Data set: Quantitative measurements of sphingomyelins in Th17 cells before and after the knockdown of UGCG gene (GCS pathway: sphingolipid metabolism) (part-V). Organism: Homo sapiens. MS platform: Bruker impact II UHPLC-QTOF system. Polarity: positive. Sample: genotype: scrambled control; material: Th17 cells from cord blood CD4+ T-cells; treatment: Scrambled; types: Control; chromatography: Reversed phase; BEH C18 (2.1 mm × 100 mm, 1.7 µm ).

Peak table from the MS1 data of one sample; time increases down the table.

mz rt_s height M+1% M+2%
688.501 244 9.6e2 55 -
337.269 245 3.0e3 - -
257.245 245 1.8e3 - -
310.307 245 1.4e3 - -
345.183 245 1.3e3 - -
637.465 245 1.1e4 72 -
524.449 245 5.3e3 35 -
706.497 245 5.0e3 42 30
522.201 245 5.0e3 45 31
429.086 245 1.5e3 44 33
239.235 245 1.1e3 - -
729.559 245 1.0e3 59 -
500.295 246 4.2e3 44 19
582.490 246 1.3e3 - -
507.322 246 9.8e3 40 59
484.321 246 4.7e3 34 18
568.188 246 1.3e3 - -
386.269 247 4.3e3 30 -
299.292 247 9.8e2 - -
615.452 247 1.1e4 70 -
470.229 247 8.8e3 26 48
453.203 247 7.1e3 25 44
450.354 247 7.1e3 28 8
464.370 247 6.1e3 31 10
449.334 247 4.9e3 - -
700.508 247 1.8e3 56 -
691.414 247 1.8e3 49 -
436.339 248 5.7e3 33 10
397.326 248 2.2e3 28 -
521.190 248 1.6e3 - -
576.494 248 1.1e3 - -
654.511 248 9.9e2 - -
593.439 248 1.1e4 76 -
480.422 248 4.5e3 34 -
431.272 248 1.2e3 - -
433.241 249 1.6e3 - -
538.464 249 1.4e3 38 -
336.323 249 1.9e3 28 -
722.527 249 1.2e3 - -
571.426 250 1.0e4 65 -
783.569 250 5.3e3 54 19
610.485 250 1.2e3 43 -
259.188 251 5.9e3 21 -
241.177 251 3.5e3 16 -
436.396 251 3.0e3 27 -
419.370 251 1.7e3 31 -
242.923 251 1.3e3 - -
802.549 251 1.0e3 69 -
953.546 251 9.8e2 - -
549.413 251 9.0e3 59 -
341.302 251 3.9e3 30 -
433.234 251 3.1e3 28 48
397.268 252 1.1e4 23 9
381.294 252 7.2e3 28 -
359.313 252 4.2e3 24 -
267.266 252 1.2e3 - -
407.199 252 1.1e3 - -
734.553 252 1.1e3 58 -
750.523 252 2.2e3 53 26
494.438 252 1.2e3 - -
527.399 253 6.5e3 58 -
939.588 253 2.8e3 58 32
566.458 253 1.8e3 39 -
379.203 253 1.7e3 - -
800.577 253 1.2e3 78 -
537.382 253 1.1e3 57 -
934.633 253 6.8e3 62 26
371.099 253 2.6e3 38 26
478.175 253 1.4e3 39 -
1036.760 253 1.0e3 69 -
392.370 254 1.7e3 32 -
619.477 254 1.5e3 32 -
694.497 254 9.6e2 53 -
401.338 255 1.4e3 - -
992.736 255 1.2e3 65 -
450.242 255 1.1e4 31 54
505.386 255 5.4e3 62 -
780.535 255 1.4e3 68 -
448.115 256 5.1e3 25 52
522.433 256 2.0e3 38 -
433.385 256 4.0e3 33 -
489.142 256 3.1e3 36 58
450.412 256 2.7e3 34 -
325.309 256 1.0e3 - -
660.396 257 4.6e3 40 14
644.421 257 2.7e3 31 -
521.114 257 2.1e3 53 42
948.711 257 1.9e3 60 -
780.396 257 1.4e3 52 -
538.141 257 1.4e3 - -
395.253 257 1.3e3 - -
759.025 257 1.2e3 - -
845.585 257 1.2e3 54 -
737.011 257 1.0e3 52 -
483.373 257 3.6e3 50 -
723.138 257 2.4e3 65 57
712.409 257 1.1e3 53 -
796.369 257 1.0e3 63 -
331.318 258 2.2e3 - -
353.300 258 1.1e3 - -
686.411 258 2.9e3 38 22
473.314 258 1.4e3 32 -
904.686 259 2.4e3 44 -
983.554 259 2.2e3 57 31
461.360 259 1.6e3 63 -
670.438 259 1.6e3 33 -
722.527 259 1.7e3 48 -
478.406 259 1.7e3 40 -
307.031 259 1.6e3 - -
968.679 259 9.5e2 55 -
736.509 260 1.3e3 - -
552.479 260 1.1e3 - -
517.351 260 9.6e2 - -
497.254 261 4.4e3 31 12
489.309 261 2.9e3 33 -
860.661 261 2.8e3 48 -
476.325 261 2.1e3 33 -
527.265 261 1.3e3 - -
714.497 261 1.3e3 82 -
692.484 261 1.1e3 - -
459.299 261 5.9e3 33 -
441.330 261 1.7e3 - -
562.246 261 1.6e3 41 55
481.280 261 1.4e3 38 -
442.334 261 1.0e3 - -
457.305 262 3.1e3 33 -
924.654 262 1.1e3 53 -
801.547 262 3.2e3 52 -
806.503 262 1.0e3 - -
439.337 262 1.0e3 - -
692.985 262 1.0e3 53 -
670.470 262 9.8e2 - -
816.635 263 2.8e3 54 -
400.285 263 2.2e3 27 21
846.442 263 1.2e3 59 57
421.214 263 1.0e3 - -
523.319 263 1.0e3 51 -
389.359 263 9.8e2 - -
440.292 264 1.7e3 - -
424.318 264 9.9e2 43 -
508.454 264 3.0e3 32 -
294.936 264 1.1e3 - -
483.215 264 1.1e3 - -
395.311 264 1.1e3 - -
772.610 265 2.8e3 46 14
580.394 265 1.2e3 34 -
606.409 265 1.5e3 52 -
674.471 266 5.4e3 42 13
880.628 266 1.1e3 65 -
748.543 266 2.8e3 53 -
728.583 267 2.9e3 48 14
467.406 267 3.7e3 35 -
794.585 267 1.7e3 45 -
302.248 268 1.0e3 - -
488.391 269 3.3e3 32 -
509.320 270 4.3e3 32 13
684.557 270 3.2e3 44 16
226.949 270 1.5e3 - -
493.347 270 1.4e3 51 -
836.602 270 1.1e3 55 -
606.445 270 9.7e2 - -
786.561 270 1.3e3 - -
585.387 270 1.0e3 47 -
636.456 271 2.5e3 48 18
662.471 271 2.2e3 41 -
566.495 271 2.1e3 45 -
462.130 271 1.5e3 33 54
503.158 272 1.1e3 - -
456.438 273 3.9e3 35 -
640.532 273 3.6e3 36 -
700.486 273 2.0e3 53 25
396.324 273 1.1e3 - -
387.212 273 1.1e3 - -
437.432 273 1.1e3 - -
595.426 273 1.0e3 57 -
312.323 273 2.9e3 - -
252.907 274 2.7e3 - -
519.135 274 4.3e3 45 39
646.416 274 2.0e3 42 22
543.340 274 1.9e3 29 -
505.307 274 1.7e3 35 43
525.225 274 1.2e3 - -
643.207 274 1.1e3 - -
419.312 275 1.0e4 31 -
408.196 275 8.0e3 23 52
441.294 275 6.8e3 - -
522.260 275 4.4e3 37 50
596.506 275 4.0e3 38 -
491.172 275 2.6e3 29 69
307.258 275 1.8e3 - -
630.443 275 1.8e3 46 -
642.207 275 1.6e3 - -
601.419 275 1.5e3 50 -
275.161 275 1.4e3 - -
450.146 275 1.3e3 - -
527.223 275 1.3e3 32 -
428.238 275 1.2e3 - -
452.144 275 1.1e3 - -
634.476 275 1.0e3 - -
399.344 275 3.6e3 - -
